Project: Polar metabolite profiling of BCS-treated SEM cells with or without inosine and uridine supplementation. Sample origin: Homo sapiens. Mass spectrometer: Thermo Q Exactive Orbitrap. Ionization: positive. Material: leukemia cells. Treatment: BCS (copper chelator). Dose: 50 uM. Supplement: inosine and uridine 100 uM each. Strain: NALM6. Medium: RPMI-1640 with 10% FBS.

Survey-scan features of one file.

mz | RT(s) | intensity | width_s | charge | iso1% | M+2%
442.037 | 122 | 8.1e7 | 17 | 1 | 17 | 8
746.568 | 122 | 6.5e6 | 37 | 1 | 47 | -
766.535 | 122 | 3.3e6 | 44 | - | - | -
394.289 | 122 | 3.2e6 | 25 | 1 | 17 | -
425.010 | 122 | 3.2e6 | 14 | - | - | -
804.486 | 122 | 2.5e6 | 22 | 2 | 74 | -
527.995 | 122 | 2.3e6 | 22 | - | - | -
866.036 | 122 | 2.0e6 | 8 | 1 | 44 | 34
761.463 | 122 | 1.9e6 | 19 | - | - | -
378.968 | 122 | 1.4e6 | 17 | - | - | -
826.497 | 123 | 1.9e6 | 22 | 1 | 45 | -
557.011 | 123 | 1.9e6 | 24 | - | - | -
702.498 | 123 | 1.1e6 | 26 | - | - | -
716.433 | 124 | 8.9e6 | 24 | 2 | 68 | -
760.460 | 124 | 5.1e6 | 23 | 2 | 76 | -
870.992 | 124 | 1.3e6 | 21 | - | - | -
543.005 | 124 | 1.3e6 | 21 | - | - | -
571.686 | 124 | 1.2e6 | 24 | - | - | -
848.511 | 124 | 1.2e6 | 21 | 2 | 83 | -
814.685 | 124 | 1.1e6 | 19 | 1 | 60 | -
393.285 | 125 | 1.4e7 | 25 | - | - | -
470.068 | 125 | 7.6e6 | 31 | 1 | 22 | -
738.446 | 125 | 6.6e6 | 22 | 2 | 83 | -
782.472 | 125 | 3.8e6 | 21 | 2 | 72 | -
434.312 | 125 | 2.4e6 | 26 | - | - | -
483.634 | 125 | 2.4e6 | 23 | 3 | 66 | -
542.336 | 125 | 2.4e6 | 23 | 3 | 81 | -
352.320 | 125 | 1.9e6 | 32 | - | - | -
336.325 | 125 | 1.6e6 | 37 | 1 | 27 | -
513.654 | 125 | 1.4e6 | 28 | - | - | -
399.248 | 126 | 6.8e6 | 29 | - | - | -
421.259 | 126 | 5.6e6 | 23 | 1 | 14 | -
824.483 | 126 | 4.3e6 | 21 | 1 | 46 | -
465.285 | 126 | 3.3e6 | 22 | 2 | 41 | -
868.508 | 126 | 2.8e6 | 19 | 1 | 40 | -
607.372 | 126 | 2.2e6 | 24 | - | - | -
496.339 | 126 | 1.5e6 | 22 | - | - | -
377.262 | 126 | 1.3e6 | 22 | - | - | -
784.489 | 126 | 1.3e6 | 19 | - | - | -
827.001 | 126 | 1.3e6 | 19 | - | - | -
401.261 | 126 | 1.2e6 | 19 | - | - | -
748.578 | 126 | 1.1e6 | 39 | - | - | -
694.420 | 128 | 1.0e7 | 25 | 2 | 69 | -
357.235 | 128 | 1.5e6 | 21 | 2 | 38 | -
912.536 | 128 | 1.5e6 | 22 | 1 | 46 | -
329.004 | 128 | 1.3e6 | 23 | - | - | -
672.408 | 129 | 1.4e7 | 22 | 2 | 60 | -
628.381 | 129 | 1.3e7 | 22 | 2 | 60 | -
650.395 | 129 | 1.2e7 | 22 | 2 | 59 | -
160.043 | 129 | 1.2e7 | 13 | 1 | 8 | 4
606.369 | 129 | 1.0e7 | 24 | 2 | 59 | -
584.356 | 129 | 8.6e6 | 22 | 2 | 61 | -
780.456 | 129 | 6.8e6 | 19 | 1 | 40 | -
562.343 | 129 | 6.6e6 | 22 | 2 | 59 | -
512.985 | 129 | 3.8e6 | 24 | 3 | 65 | -
527.661 | 129 | 3.0e6 | 26 | - | - | -
498.310 | 129 | 3.0e6 | 25 | 3 | 78 | -
487.298 | 129 | 2.1e6 | 24 | 2 | 52 | -
740.463 | 129 | 2.0e6 | 19 | - | - | -
379.248 | 129 | 1.5e6 | 17 | - | - | -
509.312 | 129 | 1.5e6 | 23 | - | - | -
226.180 | 130 | 3.7e7 | 13 | 1 | 14 | -
244.190 | 130 | 2.1e7 | 13 | 1 | 16 | -
335.105 | 130 | 1.5e7 | 13 | 1 | 16 | 4
692.404 | 130 | 1.3e7 | 21 | 1 | 38 | -
176.070 | 130 | 5.4e6 | 14 | - | - | -
377.232 | 130 | 4.8e6 | 22 | 2 | 39 | -
540.330 | 130 | 4.7e6 | 21 | 2 | 52 | -
443.272 | 130 | 4.4e6 | 21 | 2 | 50 | -
518.318 | 130 | 3.1e6 | 21 | 2 | 52 | -
717.436 | 130 | 2.8e6 | 23 | - | - | -
421.761 | 130 | 2.5e6 | 19 | 2 | 33 | -
399.747 | 130 | 2.4e6 | 21 | - | - | -
739.450 | 130 | 2.3e6 | 26 | - | - | -
524.371 | 130 | 1.8e6 | 25 | 1 | 30 | -
180.175 | 130 | 1.5e6 | 11 | - | - | -
327.007 | 130 | 1.5e6 | 22 | - | - | -
368.719 | 130 | 1.3e6 | 20 | 2 | 43 | -
302.243 | 130 | 1.3e6 | 9 | - | - | -
468.959 | 130 | 1.3e6 | 25 | 3 | 80 | -
208.169 | 130 | 1.2e6 | 11 | - | - | -
717.938 | 130 | 1.1e6 | 22 | - | - | -
355.219 | 131 | 2.5e6 | 21 | 2 | 44 | -
557.345 | 131 | 1.6e6 | 17 | - | - | -
346.706 | 131 | 1.3e6 | 20 | - | - | -
648.379 | 132 | 1.5e7 | 18 | 1 | 33 | -
604.353 | 132 | 1.5e7 | 17 | 1 | 29 | -
736.431 | 132 | 9.9e6 | 21 | 1 | 38 | -
608.385 | 132 | 6.5e6 | 18 | 1 | 27 | -
652.410 | 132 | 5.3e6 | 20 | - | - | -
696.436 | 132 | 3.3e6 | 21 | - | - | -
496.304 | 132 | 2.2e6 | 20 | 2 | 43 | -
163.075 | 132 | 1.1e6 | 22 | - | - | -
520.333 | 133 | 7.3e6 | 16 | - | - | -
564.358 | 133 | 7.1e6 | 18 | 1 | 29 | -
309.226 | 133 | 1.7e6 | 24 | - | - | -
309.126 | 133 | 1.3e6 | 13 | - | - | -
498.979 | 133 | 1.2e6 | 22 | - | - | -
212.164 | 135 | 9.8e6 | 10 | 1 | 12 | -
230.175 | 135 | 4.1e6 | 11 | 1 | 13 | -
198.185 | 135 | 1.7e6 | 22 | - | - | -
295.211 | 135 | 1.1e6 | 15 | - | - | -
560.327 | 136 | 1.2e7 | 16 | 1 | 28 | -
214.180 | 136 | 1.9e6 | 25 | - | - | -
343.295 | 136 | 1.6e6 | 10 | - | - | -
228.195 | 137 | 1.2e7 | 31 | 1 | 15 | -
516.301 | 137 | 1.0e7 | 13 | 1 | 25 | -
476.306 | 137 | 7.2e6 | 13 | 1 | 19 | -
241.170 | 137 | 6.6e6 | 20 | - | - | -
472.275 | 137 | 6.6e6 | 10 | 1 | 25 | -
432.280 | 137 | 5.4e6 | 11 | 1 | 23 | -
149.060 | 137 | 3.1e6 | 22 | - | - | -
216.196 | 137 | 2.1e6 | 11 | - | - | -
251.185 | 137 | 1.8e6 | 16 | - | - | -
198.149 | 138 | 6.4e6 | 7 | 1 | 12 | -
388.253 | 138 | 4.6e6 | 8 | 1 | 16 | -
216.159 | 138 | 2.0e6 | 8 | - | - | -
521.336 | 138 | 1.8e6 | 17 | - | - | -
344.227 | 139 | 4.0e6 | 8 | 1 | 14 | -
428.248 | 139 | 3.2e6 | 9 | 1 | 19 | -
240.162 | 139 | 1.3e6 | 18 | - | - | -
242.174 | 140 | 2.1e6 | 21 | - | - | -
300.201 | 141 | 2.8e6 | 13 | 1 | 16 | -
283.175 | 141 | 2.1e6 | 11 | - | - | -
239.066 | 144 | 1.2e7 | 13 | 1 | 11 | -
184.133 | 144 | 1.3e6 | 15 | - | - | -
239.149 | 146 | 9.8e6 | 16 | 1 | 12 | -
256.175 | 146 | 2.4e6 | 14 | - | - | -
238.082 | 148 | 1.5e6 | 12 | - | - | -
521.083 | 149 | 7.5e6 | 24 | 1 | 30 | -
196.097 | 149 | 1.2e6 | 12 | - | - | -
195.123 | 153 | 8.1e6 | 16 | 1 | 9 | -
114.091 | 155 | 2.4e6 | 14 | - | - | -
121.076 | 155 | 1.8e6 | 14 | - | - | -
167.081 | 158 | 1.4e7 | 13 | 1 | 8 | -
170.117 | 158 | 3.5e6 | 18 | 1 | 11 | -
188.128 | 159 | 1.2e6 | 20 | - | - | -
149.071 | 160 | 1.7e6 | 15 | - | - | -
142.123 | 161 | 1.2e6 | 18 | - | - | -
151.096 | 162 | 4.1e6 | 12 | - | - | -
298.096 | 166 | 4.1e6 | 14 | 1 | 12 | -
170.045 | 167 | 4.1e6 | 13 | 1 | 10 | -
188.055 | 168 | 2.1e6 | 15 | - | - | -
355.063 | 168 | 1.4e6 | 15 | 1 | 18 | -
155.081 | 174 | 1.3e6 | 14 | - | - | -
477.950 | 177 | 4.5e6 | 32 | - | - | -
466.907 | 178 | 1.7e6 | 16 | 1 | 22 | 27
123.055 | 179 | 6.9e6 | 10 | 1 | 6 | -
102.055 | 181 | 1.3e6 | 13 | - | - | -
450.933 | 182 | 6.6e6 | 17 | 1 | 15 | 13
873.920 | 183 | 1.2e6 | 21 | - | - | -
232.154 | 184 | 2.6e6 | 15 | 1 | 12 | -
410.940 | 184 | 2.1e6 | 44 | - | - | -
165.048 | 184 | 1.5e6 | 14 | - | - | -
445.977 | 191 | 1.5e8 | 46 | 1 | 18 | 13
185.092 | 191 | 2.3e7 | 16 | 1 | 9 | -
257.076 | 191 | 2.2e7 | 38 | 1 | 11 | 1
353.116 | 192 | 6.0e6 | 52 | 1 | 18 | -
220.118 | 193 | 2.1e7 | 48 | 1 | 10 | 1
445.945 | 193 | 1.2e6 | 42 | - | - | -
170.081 | 200 | 6.6e6 | 15 | 1 | 9 | -
648.461 | 201 | 3.4e6 | 95 | 1 | 29 | -
343.113 | 201 | 1.8e6 | 30 | 1 | 18 | -
113.071 | 206 | 1.3e6 | 16 | - | - | -
239.066 | 207 | 8.8e6 | 22 | 1 | 9 | -
130.159 | 207 | 2.9e6 | 82 | - | - | -
647.457 | 208 | 7.7e6 | 85 | - | - | -
129.104 | 214 | 1.6e6 | 6 | - | - | -
180.086 | 217 | 4.7e6 | 25 | - | - | -
136.062 | 220 | 2.6e6 | 5 | - | - | -
143.081 | 221 | 1.7e6 | 20 | - | - | -
130.159 | 225 | 3.3e6 | 21 | - | - | -
143.081 | 225 | 2.2e6 | 6 | - | - | -
124.087 | 228 | 2.8e6 | 5 | - | - | -
136.062 | 229 | 8.1e6 | 15 | - | - | -
172.106 | 230 | 1.8e6 | 28 | - | - | -
120.081 | 231 | 1.7e7 | 28 | 1 | 7 | -
166.086 | 232 | 3.4e7 | 30 | 1 | 11 | -
176.113 | 232 | 2.2e7 | 29 | - | - | -
129.104 | 232 | 1.3e7 | 29 | - | - | -
128.101 | 232 | 1.1e6 | 28 | - | - | -
114.066 | 234 | 7.5e6 | 16 | 1 | 5 | -
117.085 | 234 | 3.8e6 | 16 | - | - | -
175.110 | 234 | 2.1e6 | 26 | - | - | -
289.055 | 238 | 4.3e6 | 29 | 1 | 13 | -
86.096 | 245 | 2.8e6 | 6 | - | - | -
124.087 | 247 | 5.6e6 | 5 | - | - | -
139.119 | 248 | 4.6e6 | 6 | - | - | -
118.086 | 249 | 1.4e6 | 8 | - | - | -
86.096 | 251 | 7.1e6 | 6 | - | - | -
130.159 | 251 | 4.0e6 | 5 | - | - | -
137.046 | 252 | 2.3e6 | 5 | - | - | -
139.119 | 254 | 8.5e6 | 6 | - | - | -
204.123 | 256 | 1.6e6 | 22 | - | - | -
132.102 | 257 | 4.2e7 | 10 | - | - | -
124.087 | 257 | 2.6e6 | 5 | - | - | -
414.005 | 260 | 2.3e8 | 83 | 1 | 18 | 8
809.976 | 260 | 2.5e7 | 83 | 1 | 36 | 24
129.105 | 260 | 2.6e6 | 22 | - | - | -
89.997 | 260 | 1.2e6 | 61 | - | - | -
132.102 | 261 | 4.5e7 | 11 | - | - | -
86.096 | 261 | 1.2e7 | 5 | - | - | -
139.119 | 261 | 1.1e7 | 8 | - | - | -
137.046 | 261 | 9.7e6 | 15 | 1 | 6 | -
148.060 | 261 | 2.5e6 | 54 | 1 | 8 | -
378.968 | 262 | 2.6e6 | 83 | - | - | -
92.110 | 262 | 2.1e6 | 14 | - | - | -
173.092 | 266 | 2.1e6 | 22 | 1 | 8 | -
202.071 | 271 | 1.7e6 | 18 | 1 | 13 | -
137.046 | 272 | 2.8e6 | 18 | - | - | -
192.087 | 274 | 2.6e6 | 33 | - | - | -
86.096 | 276 | 1.5e7 | 6 | - | - | -
187.180 | 277 | 3.6e6 | 13 | 1 | 10 | -
132.102 | 285 | 8.0e7 | 16 | 1 | 7 | -
139.119 | 285 | 1.8e7 | 23 | - | - | -
528.074 | 285 | 1.9e6 | 41 | 1 | 26 | 9
124.087 | 285 | 1.7e6 | 8 | - | - | -
86.096 | 286 | 2.6e7 | 18 | 1 | 6 | -
150.058 | 286 | 2.3e6 | 5 | - | - | -
118.086 | 287 | 9.5e7 | 18 | 1 | 0 | -
119.089 | 287 | 5.8e6 | 17 | 1 | 7 | -
92.110 | 287 | 5.0e6 | 23 | - | - | -
133.032 | 287 | 1.4e6 | 5 | - | - | -
137.046 | 290 | 2.1e6 | 5 | - | - | -
245.065 | 290 | 1.6e6 | 28 | - | - | -
127.061 | 291 | 1.8e6 | 7 | - | - | -
263.076 | 292 | 3.1e6 | 25 | 1 | 12 | -
156.072 | 295 | 1.8e7 | 7 | - | - | -
166.086 | 297 | 4.3e6 | 24 | - | - | -
129.105 | 297 | 1.5e6 | 21 | - | - | -
124.087 | 298 | 2.3e6 | 11 | - | - | -
127.061 | 299 | 2.2e6 | 14 | 1 | 5 | -
102.055 | 300 | 3.3e6 | 8 | - | - | -
133.032 | 302 | 1.3e7 | 22 | - | - | -
104.053 | 302 | 2.5e6 | 22 | 1 | 5 | -
150.058 | 303 | 3.3e7 | 22 | 1 | 6 | 5
156.072 | 303 | 2.7e7 | 9 | - | - | -
188.071 | 303 | 9.7e6 | 24 | 1 | 12 | -
205.097 | 303 | 7.9e6 | 24 | 1 | 12 | -
109.063 | 303 | 1.5e6 | 22 | - | - | -
138.048 | 305 | 8.9e6 | 23 | - | - | -
155.069 | 305 | 1.2e6 | 22 | - | - | -
158.068 | 305 | 1.1e6 | 23 | - | - | -
203.103 | 309 | 2.8e6 | 25 | 1 | 9 | -
102.055 | 317 | 1.9e7 | 10 | - | - | -
516.038 | 320 | 1.2e6 | 44 | 1 | 23 | 10
130.159 | 323 | 1.2e7 | 68 | 1 | 9 | -
120.065 | 325 | 2.5e7 | 38 | - | - | -
185.092 | 330 | 3.2e6 | 53 | - | - | -
143.081 | 330 | 1.2e6 | 32 | 1 | 8 | -
160.133 | 331 | 3.7e6 | 8 | - | - | -
121.069 | 333 | 1.1e6 | 42 | - | - | -
102.055 | 335 | 3.3e7 | 23 | 1 | 5 | -
132.102 | 335 | 1.1e7 | 10 | - | - | -
150.058 | 335 | 4.1e6 | 9 | - | - | -
124.087 | 337 | 5.1e6 | 5 | 1 | 7 | -
160.133 | 338 | 5.1e6 | 7 | - | - | -
192.050 | 339 | 5.2e6 | 18 | 1 | 6 | -
152.057 | 340 | 1.2e6 | 18 | - | - | -
102.055 | 342 | 2.5e7 | 5 | - | - | -
160.133 | 342 | 5.2e6 | 10 | - | - | -
178.123 | 342 | 2.9e6 | 36 | 1 | 14 | -
116.070 | 344 | 4.8e7 | 5 | - | - | -
124.100 | 344 | 6.0e6 | 16 | - | - | -
72.081 | 344 | 3.0e6 | 20 | 1 | 5 | -
222.097 | 345 | 7.0e6 | 24 | 1 | 10 | 2
119.090 | 345 | 1.4e6 | 24 | 1 | 7 | -
77.091 | 346 | 1.8e6 | 18 | - | - | -
117.074 | 348 | 8.0e6 | 6 | - | - | -
418.960 | 348 | 7.5e6 | 88 | 1 | 16 | 9
814.932 | 348 | 4.2e6 | 96 | 1 | 35 | -
116.066 | 353 | 1.9e6 | 5 | - | - | -
240.109 | 355 | 1.6e6 | 24 | 1 | 8 | -
166.072 | 355 | 1.3e6 | 23 | 1 | 9 | -
102.128 | 356 | 1.7e6 | 16 | 1 | 8 | -
116.103 | 356 | 1.1e6 | 12 | - | - | -
116.075 | 359 | 2.3e6 | 24 | - | - | -
116.067 | 360 | 1.9e6 | 30 | 1 | 5 | -
116.037 | 360 | 1.3e6 | 7 | 1 | 6 | -
70.065 | 361 | 7.7e6 | 35 | 1 | 6 | -
158.154 | 361 | 2.4e6 | 15 | 1 | 11 | -
116.070 | 362 | 2.8e8 | 32 | 1 | 6 | -
122.084 | 362 | 1.5e7 | 32 | - | - | -
434.935 | 363 | 1.5e6 | 61 | 1 | 19 | -
120.065 | 368 | 1.2e7 | 9 | - | - | -
176.128 | 369 | 1.3e6 | 14 | 1 | 9 | -
206.102 | 370 | 2.6e6 | 16 | 1 | 11 | -
257.076 | 371 | 1.2e6 | 16 | 1 | 13 | -
146.117 | 371 | 1.1e6 | 50 | - | - | -
136.076 | 373 | 3.6e6 | 5 | - | - | -
130.123 | 373 | 2.9e6 | 13 | 1 | 7 | -
390.119 | 373 | 1.3e6 | 16 | 1 | 18 | -
120.065 | 374 | 1.6e7 | 17 | - | - | -
115.039 | 377 | 3.7e6 | 7 | 1 | 7 | -
130.050 | 377 | 1.8e6 | 17 | - | - | -
275.087 | 378 | 1.9e6 | 16 | - | - | -
194.048 | 378 | 1.7e6 | 15 | - | - | -
442.099 | 378 | 1.6e6 | 15 | 1 | 16 | -
322.076 | 380 | 1.3e6 | 16 | 1 | 12 | -
378.139 | 381 | 1.7e7 | 20 | 1 | 17 | 4
115.039 | 381 | 4.4e6 | 12 | 1 | 6 | -
382.133 | 381 | 2.7e6 | 18 | 1 | 18 | -
170.092 | 381 | 2.6e6 | 15 | 1 | 9 | -
261.060 | 381 | 2.1e6 | 22 | - | - | -
128.070 | 381 | 2.0e6 | 12 | 1 | 9 | -
279.070 | 381 | 1.3e6 | 20 | 1 | 13 | -
263.076 | 382 | 9.0e7 | 17 | 1 | 12 | 2
245.065 | 382 | 2.8e7 | 17 | 1 | 11 | 1
145.099 | 382 | 3.4e6 | 16 | - | - | -
119.049 | 382 | 1.3e6 | 15 | 1 | 14 | -
147.044 | 382 | 1.2e6 | 16 | - | - | -
362.085 | 382 | 1.2e6 | 14 | 1 | 16 | -
182.081 | 383 | 3.0e7 | 16 | 1 | 10 | 1
192.108 | 383 | 1.6e7 | 16 | - | - | -
136.076 | 383 | 8.2e6 | 15 | - | - | -
165.054 | 383 | 8.1e6 | 17 | 1 | 11 | -
174.085 | 383 | 3.6e6 | 16 | - | - | -
444.149 | 383 | 3.5e6 | 12 | 1 | 22 | 4
285.057 | 383 | 3.1e6 | 23 | 1 | 12 | -
123.044 | 383 | 2.4e6 | 15 | 1 | 9 | -
454.177 | 383 | 1.9e6 | 13 | 1 | 15 | -
197.044 | 383 | 1.3e6 | 17 | 1 | 14 | -
191.105 | 383 | 1.2e6 | 15 | - | - | -
227.055 | 384 | 1.3e6 | 20 | 1 | 12 | -
130.067 | 384 | 1.3e6 | 15 | - | - | -
162.112 | 385 | 1.1e7 | 24 | 1 | 8 | -
208.045 | 385 | 3.8e6 | 20 | 1 | 7 | -
225.071 | 386 | 5.4e6 | 21 | 1 | 7 | -
190.035 | 386 | 5.2e6 | 20 | - | - | -
461.358 | 386 | 1.2e6 | 115 | - | - | -
230.027 | 388 | 2.6e6 | 29 | 1 | 9 | -
144.029 | 388 | 1.5e6 | 18 | - | - | -
189.087 | 390 | 1.1e6 | 31 | - | - | -
117.074 | 391 | 5.1e6 | 5 | - | - | -
307.065 | 391 | 3.0e6 | 21 | 1 | 14 | -
249.108 | 393 | 2.2e6 | 16 | 1 | 11 | -
173.092 | 393 | 1.4e6 | 18 | 1 | 10 | -
117.074 | 396 | 6.3e6 | 9 | - | - | -
166.053 | 398 | 2.5e6 | 6 | - | - | -
175.108 | 400 | 4.4e6 | 20 | - | - | -
166.053 | 404 | 4.6e6 | 17 | 1 | 5 | -
204.087 | 407 | 1.4e6 | 19 | 1 | 9 | -
172.067 | 410 | 1.3e6 | 19 | - | - | -
269.039 | 412 | 1.7e6 | 14 | - | - | -
666.131 | 412 | 1.5e6 | 16 | 1 | 29 | -
247.057 | 413 | 7.4e6 | 14 | 1 | 6 | -
232.081 | 414 | 1.1e6 | 46 | - | - | -
182.081 | 415 | 4.5e6 | 16 | - | - | -
132.102 | 415 | 2.7e6 | 25 | 1 | 7 | -
104.071 | 415 | 2.7e6 | 28 | - | - | -
203.066 | 415 | 2.4e6 | 23 | 1 | 7 | -
120.065 | 416 | 1.1e7 | 32 | - | - | -
319.005 | 416 | 1.0e7 | 15 | 1 | 11 | 9
323.012 | 416 | 7.2e6 | 14 | 1 | 8 | 9
252.107 | 416 | 1.6e6 | 44 | 1 | 9 | -
294.081 | 419 | 1.1e6 | 32 | 1 | 16 | -
122.081 | 420 | 9.7e6 | 17 | 1 | 5 | -
118.086 | 420 | 9.0e6 | 108 | - | - | -
250.092 | 420 | 2.6e6 | 31 | 1 | 10 | -
192.050 | 421 | 5.3e7 | 24 | 1 | 7 | 1
171.113 | 421 | 1.1e6 | 77 | - | - | -
74.096 | 425 | 2.3e6 | 36 | 1 | 6 | -
247.140 | 427 | 2.3e6 | 22 | - | - | -
205.068 | 428 | 8.5e6 | 20 | - | - | -
132.065 | 433 | 5.5e6 | 16 | - | - | -
257.076 | 433 | 1.2e6 | 29 | - | - | -
232.042 | 437 | 1.6e6 | 28 | - | - | -
165.087 | 437 | 1.3e6 | 20 | - | - | -
130.159 | 438 | 2.8e6 | 38 | - | - | -
219.097 | 440 | 1.9e6 | 20 | - | - | -
120.065 | 443 | 1.0e7 | 15 | - | - | -
125.000 | 443 | 2.0e6 | 5 | - | - | -
133.069 | 448 | 8.4e6 | 8 | - | - | -
133.074 | 448 | 4.5e6 | 6 | - | - | -
132.036 | 448 | 1.9e6 | 7 | - | - | -
132.060 | 448 | 1.2e6 | 26 | - | - | -
120.065 | 449 | 1.4e7 | 6 | - | - | -
86.060 | 449 | 4.5e6 | 9 | - | - | -
90.055 | 449 | 4.0e6 | 7 | - | - | -
441.162 | 450 | 1.8e7 | 15 | 1 | 20 | 3
280.091 | 450 | 3.3e6 | 18 | - | - | -
132.071 | 451 | 4.6e6 | 7 | - | - | -
130.159 | 452 | 3.2e6 | 24 | - | - | -
132.115 | 452 | 2.5e6 | 8 | - | - | -
133.074 | 453 | 8.9e6 | 8 | - | - | -
125.000 | 453 | 3.8e6 | 13 | - | - | -
412.116 | 455 | 6.9e6 | 13 | 1 | 16 | -
132.117 | 455 | 3.8e6 | 14 | - | - | -
258.221 | 455 | 2.3e6 | 10 | - | - | -
132.034 | 455 | 2.1e6 | 8 | - | - | -
411.120 | 455 | 1.6e6 | 13 | - | - | -
442.127 | 455 | 1.3e6 | 21 | - | - | -
257.994 | 455 | 1.3e6 | 11 | - | - | -
446.159 | 455 | 1.2e6 | 17 | - | - | -
132.080 | 456 | 4.0e6 | 17 | - | - | -
258.121 | 456 | 3.2e6 | 17 | - | - | -
132.083 | 456 | 2.5e6 | 21 | - | - | -
258.128 | 456 | 1.9e6 | 19 | - | - | -
132.108 | 456 | 1.2e6 | 10 | - | - | -
259.107 | 457 | 2.6e6 | 22 | - | - | -
